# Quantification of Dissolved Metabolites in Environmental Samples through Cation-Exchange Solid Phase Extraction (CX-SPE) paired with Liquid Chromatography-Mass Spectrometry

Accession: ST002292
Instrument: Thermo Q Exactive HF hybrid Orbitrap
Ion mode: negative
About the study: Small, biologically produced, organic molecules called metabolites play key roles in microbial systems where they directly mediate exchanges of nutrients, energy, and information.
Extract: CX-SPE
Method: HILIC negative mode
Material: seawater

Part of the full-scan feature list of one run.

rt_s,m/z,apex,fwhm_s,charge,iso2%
134,94.029,5.5e5,4,-,-
134,225.161,3.2e5,6,-,-
135,145.086,2.4e6,4,1,-
135,159.102,1.8e6,5,1,-
135,101.060,1.8e6,4,-,-
135,138.019,1.3e6,4,1,-
135,143.071,6.6e5,4,-,-
135,128.083,6.5e5,3,-,-
135,131.070,4.0e5,4,-,-
135,187.097,3.8e5,5,-,-
135,257.176,3.8e5,3,-,-
135,226.108,3.3e5,5,-,-
136,121.029,8.2e5,5,-,-
136,121.075,5.6e5,5,-,-
136,243.160,4.5e5,5,-,-
136,129.055,3.9e5,5,-,-
136,117.055,3.2e5,6,-,-
138,186.113,3.4e5,6,-,-
139,169.098,5.3e5,45,-,-
139,206.047,5.1e5,296,-,-
140,87.044,4.1e5,138,-,-
141,61.987,2.5e6,33,-,-
142,167.057,1.2e6,326,-,-
143,85.028,3.2e5,163,-,-
143,163.062,3.1e5,9,-,-
145,139.006,4.3e5,290,-,-
145,170.996,3.7e5,42,-,-
146,96.976,4.9e5,10,-,-
146,214.080,3.0e5,58,-,-
147,377.143,3.6e5,294,-,-
149,107.035,1.6e6,4,-,-
149,91.029,9.3e5,29,-,-
149,96.976,5.2e5,8,-,-
149,131.035,4.0e5,4,-,-
149,134.035,4.0e5,4,-,-
149,159.067,3.0e5,4,-,-
150,167.997,5.0e5,26,-,-
158,114.935,3.0e5,8,-,-
159,65.013,7.6e5,6,-,-
159,131.070,5.7e5,22,-,-
162,114.935,3.4e5,4,-,-
164,120.056,4.6e5,24,-,-
164,96.976,6.2e5,12,-,-
173,140.965,3.5e5,10,-,-
174,139.965,4.8e7,10,1,5
174,114.935,2.1e6,16,1,40
174,79.956,1.5e6,11,-,-
174,121.954,8.4e5,10,-,-
174,93.972,8.0e5,10,-,-
174,95.951,6.7e5,10,-,-
174,123.901,3.7e5,19,-,-
177,337.907,6.5e5,18,-,-
177,61.001,4.8e5,43,-,-
178,153.981,5.5e5,22,-,-
182,120.056,5.4e5,16,1,-
182,130.040,4.2e5,16,-,-
182,118.040,4.0e5,17,1,-
182,163.062,3.8e5,16,-,-
182,131.035,3.8e5,16,-,-
185,61.987,2.0e6,8,-,-
186,119.975,1.4e6,10,1,5
186,132.056,8.6e5,16,-,-
186,147.067,3.1e5,17,-,-
187,96.976,5.7e5,7,-,-
189,129.060,7.5e6,14,1,-
191,82.040,9.9e5,8,-,-
192,106.040,9.4e6,16,1,1
192,107.035,1.5e6,16,1,-
192,109.040,1.3e6,17,-,-
192,65.013,1.2e6,6,-,-
192,91.029,1.1e6,17,-,-
192,92.024,6.9e5,14,-,-
192,105.045,4.3e5,18,-,-
192,68.013,4.2e5,9,-,-
192,66.009,3.4e5,5,-,-
193,61.987,2.1e6,13,-,-
196,96.976,6.3e5,8,-,-
199,61.001,3.4e5,7,-,-
205,61.987,2.0e6,10,-,-
205,228.034,1.0e6,22,1,-
205,96.976,6.3e5,8,-,-
206,200.002,3.1e5,17,1,-
208,136.991,1.1e6,14,-,-
208,105.045,5.6e5,17,-,-
208,130.040,5.2e5,17,1,-
208,131.035,3.8e5,16,-,-
210,114.935,5.9e5,5,-,-
212,109.040,1.3e6,18,-,-
212,107.043,4.8e5,17,-,-
212,68.013,4.2e5,12,-,-
212,110.035,3.7e5,12,-,-
212,82.029,3.6e5,23,-,-
213,147.067,3.0e5,16,-,-
215,107.035,1.4e6,17,-,-
215,132.056,8.8e5,17,-,-
215,120.056,6.4e5,17,-,-
215,118.040,4.1e5,22,-,-
215,163.062,3.9e5,18,-,-
219,169.069,4.1e5,15,-,-
220,106.040,9.3e6,17,-,-
220,82.040,9.5e5,6,-,-
220,65.013,9.4e5,12,-,-
220,92.024,6.6e5,12,-,-
220,123.055,3.8e5,17,-,-
221,131.071,5.3e5,27,-,-
224,173.986,2.9e6,5,1,4
224,96.976,7.1e5,23,-,-
226,227.997,2.0e6,6,1,4
229,169.976,7.3e6,17,1,4
229,139.965,1.3e6,16,-,-
229,65.013,9.0e5,4,-,-
229,122.035,3.2e5,7,-,-
233,96.976,7.3e5,12,-,-
239,114.935,5.1e5,13,-,-
244,114.935,5.4e5,7,-,-
245,115.026,4.2e6,15,1,1
245,114.019,2.4e6,14,-,-
247,92.024,6.0e5,16,-,-
248,61.987,2.3e6,43,-,-
249,96.976,7.0e5,8,-,-
252,106.040,9.3e6,14,1,1
252,107.035,1.3e6,15,1,-
252,132.056,8.6e5,7,1,7
252,130.040,4.7e5,7,1,-
252,105.045,4.4e5,14,-,-
252,163.062,3.7e5,11,-,-
252,118.040,3.5e5,7,-,-
252,147.067,3.3e5,14,-,-
252,159.067,3.1e5,7,-,-
253,65.013,8.3e5,16,-,-
253,131.035,4.5e5,7,-,-
254,210.019,6.3e5,14,-,-
255,109.040,1.0e6,28,-,-
255,114.935,5.1e5,11,-,-
256,61.001,3.1e5,9,-,-
257,96.976,6.6e5,6,-,-
258,80.964,5.7e5,32,-,-
259,120.056,5.2e5,5,-,-
259,171.067,3.5e5,6,-,-
261,96.976,6.9e5,7,-,-
269,114.935,4.5e5,7,-,-
270,76.969,3.0e6,222,-,-
271,96.976,7.2e5,8,-,-
272,154.947,4.1e5,106,-,-
274,172.957,9.6e5,110,-,-
276,95.979,1.1e6,200,-,-
276,96.976,7.1e5,4,-,-
279,96.976,7.7e5,4,-,-
280,227.997,6.8e5,89,1,-
281,68.013,3.6e5,23,-,-
283,114.935,4.2e5,5,-,-
285,107.035,1.1e6,23,1,-
285,91.029,9.1e5,23,-,-
285,130.040,4.4e5,13,1,-
285,105.045,4.4e5,11,-,-
285,163.062,3.5e5,17,1,-
285,171.067,3.4e5,19,1,-
286,106.040,8.6e6,22,1,1
286,132.056,8.4e5,13,1,-
286,120.056,5.8e5,18,-,-
286,118.040,3.7e5,13,-,-
288,96.976,7.6e5,12,-,-
289,65.013,7.7e5,11,-,-
289,110.035,3.2e5,22,-,-
290,82.040,6.5e5,12,-,-
290,92.024,5.8e5,23,-,-
292,114.935,4.8e5,13,-,-
293,283.265,1.5e6,356,-,-
294,235.954,3.7e5,15,-,-
296,63.991,7.9e5,5,-,-
300,61.001,4.9e5,31,-,-
302,61.978,4.0e5,8,-,-
302,336.328,3.4e5,190,-,-
303,96.976,6.8e5,38,-,-
307,171.067,3.6e5,7,-,-
308,91.029,5.4e5,5,-,-
308,132.056,4.4e5,7,-,-
311,179.087,2.2e6,25,1,-
313,80.964,4.4e5,32,-,-
314,114.935,4.7e5,91,-,-
314,180.094,3.3e5,21,-,-
314,284.268,3.2e5,215,-,-
315,65.013,9.4e5,5,-,-
316,107.043,5.0e5,6,-,-
316,131.035,4.4e5,7,-,-
316,105.045,3.2e5,6,-,-
316,68.013,3.1e5,7,-,-
317,61.978,1.1e6,14,-,-
317,61.961,3.5e5,29,-,-
318,82.040,7.9e5,6,-,-
318,92.024,6.9e5,6,-,-
318,110.035,3.2e5,22,-,-
318,123.055,3.2e5,6,-,-
320,248.894,1.1e6,69,-,-
320,61.861,6.2e5,6,-,-
321,62.996,2.8e6,46,-,-
323,61.997,5.7e5,6,-,-
325,65.013,7.4e5,5,-,-
325,93.008,3.0e5,7,-,-
327,106.040,1.0e7,5,1,-
327,120.056,7.1e5,5,-,-
327,132.056,6.6e5,5,-,-
327,130.040,6.1e5,5,-,-
327,171.067,5.7e5,5,-,-
327,91.029,5.2e5,8,-,-
327,186.078,5.0e5,4,-,-
327,163.062,4.5e5,5,-,-
327,118.040,4.2e5,4,-,-
327,175.062,3.7e5,4,-,-
327,159.067,3.1e5,8,-,-
327,172.062,3.1e5,6,-,-
330,256.237,4.1e5,227,-,-
332,106.040,8.7e6,7,1,-
332,107.035,1.6e6,6,-,-
332,134.035,3.0e5,20,-,-
333,131.035,6.3e5,6,-,-
333,171.067,5.4e5,7,-,-
333,250.892,5.1e5,66,-,-
333,120.056,4.9e5,6,-,-
333,515.174,4.5e5,53,-,-
334,61.978,1.8e6,16,-,-
335,61.861,8.2e5,9,-,-
339,65.013,6.0e5,8,-,-
341,61.978,1.9e6,15,-,-
341,126.904,4.6e5,24,-,-
342,62.114,9.3e5,17,-,-
343,106.040,6.8e6,3,-,-
343,124.983,1.4e6,34,-,-
343,62.023,3.4e5,23,-,-
344,337.907,3.7e5,14,-,-
346,61.941,3.7e5,46,-,-
348,161.913,3.6e5,51,-,-
349,304.086,3.6e5,51,-,-
349,61.978,2.2e6,12,-,-
350,106.040,1.7e7,4,-,-
350,107.035,3.3e6,4,-,-
350,83.024,2.3e6,4,-,-
350,92.024,9.5e5,5,-,-
350,131.035,8.4e5,4,-,-
350,132.056,7.9e5,6,-,-
350,82.040,7.6e5,4,-,-
350,109.040,7.0e5,4,-,-
350,163.062,6.5e5,5,-,-
350,120.056,5.8e5,5,-,-
350,91.029,5.7e5,5,-,-
350,130.040,5.3e5,5,-,-
350,134.035,4.9e5,7,-,-
350,171.067,4.4e5,5,-,-
350,159.067,3.8e5,4,-,-
350,81.045,3.6e5,5,-,-
353,62.006,3.4e5,12,-,-
355,274.080,4.7e5,41,-,-
356,61.861,1.0e6,25,-,-
360,62.984,4.6e6,49,-,-
360,62.013,5.1e5,20,-,-
360,61.961,4.8e5,21,-,-
360,124.983,1.5e6,26,-,-
360,183.037,4.9e5,53,-,-
361,61.978,2.6e6,12,-,-
361,62.023,4.3e5,18,-,-
362,146.965,6.0e6,67,-,-
363,273.077,5.1e6,47,-,-
363,163.062,3.6e5,4,-,-
364,61.951,4.1e5,43,-,-
366,61.987,1.0e9,51,1,1
366,275.073,4.1e5,19,-,-
367,227.139,3.1e5,29,-,-
369,112.985,3.9e5,17,-,-
370,106.040,7.2e6,34,1,-
370,179.087,6.5e6,4,1,-
370,107.035,1.2e6,11,-,-
370,180.094,9.7e5,4,-,-
370,169.098,5.3e5,110,-,-
370,178.081,4.7e5,4,-,-
370,117.055,4.1e5,4,-,-
370,130.040,4.0e5,18,-,-
370,135.097,3.8e5,3,-,-
370,171.067,3.4e5,29,-,-
370,190.001,5.3e5,6,-,-
370,75.008,5.2e5,40,-,-
370,91.029,4.4e5,6,-,-
373,200.002,3.9e6,8,1,5
373,255.233,2.3e6,567,-,-
373,89.023,2.0e6,7,1,-
373,235.954,4.0e5,21,-,-
377,183.004,3.1e5,10,-,-
378,96.976,7.3e5,31,-,-
378,61.002,3.3e5,5,-,-
384,109.040,8.7e5,36,-,-
384,81.045,3.5e5,34,-,-
389,132.056,6.6e5,18,-,-
389,120.056,4.7e5,18,-,-
389,105.045,3.6e5,18,-,-
393,91.029,7.6e5,22,1,-
393,82.040,7.1e5,31,-,-
393,65.013,7.1e5,6,-,-
393,92.024,4.8e5,5,-,-
393,68.013,3.5e5,13,-,-
401,107.043,3.1e5,9,-,-
403,96.976,7.0e5,8,-,-
403,237.125,4.1e5,119,-,-
404,377.143,3.5e5,145,-,-
409,96.976,7.4e5,19,-,-
412,221.984,9.0e5,12,1,5
412,65.013,6.5e5,4,-,-
412,411.091,5.3e5,12,1,-
412,92.024,4.9e5,4,-,-
412,107.043,3.6e5,4,-,-
412,163.062,3.5e5,4,-,-
413,200.002,8.1e7,10,1,4
413,61.001,5.2e5,26,-,-
413,201.001,3.6e5,11,-,-
416,61.001,3.5e5,5,-,-
419,65.013,6.1e5,4,-,-
419,92.024,6.0e5,6,-,-
419,110.035,3.0e5,8,-,-
424,114.935,3.5e5,21,-,-
431,65.013,7.3e5,4,-,-
431,139.006,5.1e5,153,-,-
436,96.976,7.7e5,18,-,-
443,106.040,6.1e6,4,1,1
443,107.035,1.3e6,7,1,-
443,109.040,1.1e6,5,1,-
443,132.056,7.9e5,5,1,-
443,65.013,7.1e5,4,-,-
443,92.024,6.3e5,4,-,-
443,114.019,5.1e5,17,1,-
443,120.056,3.8e5,7,-,-
443,163.062,3.8e5,4,-,-
443,68.013,3.6e5,4,-,-
443,214.018,3.3e5,11,-,-
443,66.009,3.2e5,5,-,-
447,96.976,6.7e5,6,-,-
450,61.987,3.8e6,8,-,-
460,166.054,2.3e7,271,-,-
466,167.057,1.3e6,268,-,-
466,206.047,5.7e5,183,1,-
467,172.991,4.5e6,10,1,5
468,61.987,3.4e6,12,-,-
468,228.034,4.1e5,14,1,-
477,75.008,7.7e5,71,-,-
478,65.013,3.7e5,5,-,-
482,96.959,3.5e5,18,-,-
483,61.987,3.5e6,7,-,-
484,139.965,3.7e5,12,-,-
488,100.985,4.1e5,140,-,-
489,170.996,5.5e5,139,1,-
493,61.987,3.2e6,14,-,-
504,80.916,7.1e6,10,-,-
504,78.918,5.8e6,10,-,-
504,142.916,7.9e5,9,-,-
504,140.918,7.1e5,10,-,-
504,254.882,6.7e5,10,-,-
505,252.884,6.2e5,10,-,-
512,96.976,8.6e5,97,-,-
515,61.987,3.0e6,7,-,-
519,152.002,3.6e5,12,-,-
524,154.947,1.3e6,107,-,-
524,173.957,3.0e5,104,1,-
525,172.957,3.2e6,104,-,-
525,61.987,3.0e6,16,-,-
525,131.035,3.7e5,10,-,-
525,130.040,3.6e5,9,-,-
525,118.040,3.1e5,11,-,-
525,92.024,3.0e5,21,-,-
527,167.997,9.1e5,9,-,-
527,165.981,6.5e5,9,-,-
530,120.959,4.5e5,4,-,-
532,61.001,4.9e5,39,-,-
534,61.996,3.5e5,89,-,-
535,61.987,2.8e6,9,-,-
535,120.959,9.7e5,11,-,-
535,79.956,4.8e5,19,-,-
536,137.986,2.5e7,11,1,4
543,61.987,2.6e6,24,-,-
543,171.067,3.3e5,36,-,-
552,96.976,7.9e5,32,-,-
556,187.097,5.3e5,12,1,-
557,286.912,1.1e6,14,-,-
557,288.909,4.7e5,13,-,-
558,196.065,4.1e5,12,1,-
558,208.934,3.2e6,11,-,-
558,246.057,1.3e6,11,1,37
558,210.931,1.2e6,12,-,-
558,88.003,5.8e5,8,-,-
558,169.833,3.5e5,11,-,-
558,209.934,3.2e5,11,-,-
558,98.966,3.0e5,10,-,-
559,96.969,6.8e5,9,-,-
559,92.927,4.9e5,8,-,-
560,94.924,3.0e5,10,-,-
560,132.867,3.0e5,13,-,-
566,80.964,8.0e5,247,-,-
567,61.987,2.5e6,18,-,-
586,61.987,2.3e6,5,-,-
594,65.013,4.0e5,6,-,-
594,92.024,3.5e5,6,-,-
604,107.035,1.4e6,11,-,-
607,230.013,1.2e6,11,1,5
617,128.032,1.7e6,12,1,5
